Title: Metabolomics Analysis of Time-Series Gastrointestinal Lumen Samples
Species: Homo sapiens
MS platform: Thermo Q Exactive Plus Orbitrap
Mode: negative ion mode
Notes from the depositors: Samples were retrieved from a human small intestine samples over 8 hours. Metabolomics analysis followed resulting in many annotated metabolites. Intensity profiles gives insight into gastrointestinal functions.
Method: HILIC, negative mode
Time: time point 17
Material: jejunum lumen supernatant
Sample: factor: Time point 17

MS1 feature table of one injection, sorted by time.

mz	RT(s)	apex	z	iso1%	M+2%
93.008	62	1.2e5	-	-	-
215.000	62	1.1e5	-	-	-
115.028	62	1.0e5	-	-	-
98.937	62	9.8e4	-	-	-
156.055	62	9.0e4	-	-	-
133.039	62	9.0e4	-	-	-
206.995	62	7.4e4	-	-	-
130.039	62	5.9e5	1	7	-
144.922	62	5.5e5	-	-	-
112.984	62	4.9e5	-	-	-
140.024	62	2.9e5	1	7	-
144.055	62	2.2e5	-	-	-
142.039	62	2.0e5	-	-	-
134.893	62	1.8e5	-	-	-
270.991	62	1.3e5	-	-	-
107.023	63	4.0e5	1	5	-
164.045	63	3.4e5	1	8	-
239.058	63	1.8e5	-	-	-
239.128	63	1.6e5	-	-	-
340.084	63	1.3e5	1	18	-
245.011	63	6.5e5	1	10	4
116.927	63	3.8e5	-	-	-
101.932	63	2.5e5	-	-	-
146.034	63	1.4e5	-	-	-
303.232	63	1.3e5	-	-	-
585.270	63	1.2e5	1	41	-
212.001	63	3.7e5	1	8	-
583.254	63	2.8e5	1	34	-
356.116	63	9.6e4	-	-	-
223.133	63	8.1e4	-	-	-
66.008	64	3.5e5	-	-	-
107.048	64	1.6e5	1	6	-
367.211	64	8.7e4	1	20	-
66.008	65	3.7e5	-	-	-
163.906	65	9.1e4	-	-	-
132.055	65	1.7e5	1	9	-
135.969	65	2.7e5	-	-	-
120.055	65	1.8e5	1	9	-
84.007	65	1.8e5	-	-	-
91.028	65	1.7e5	-	-	-
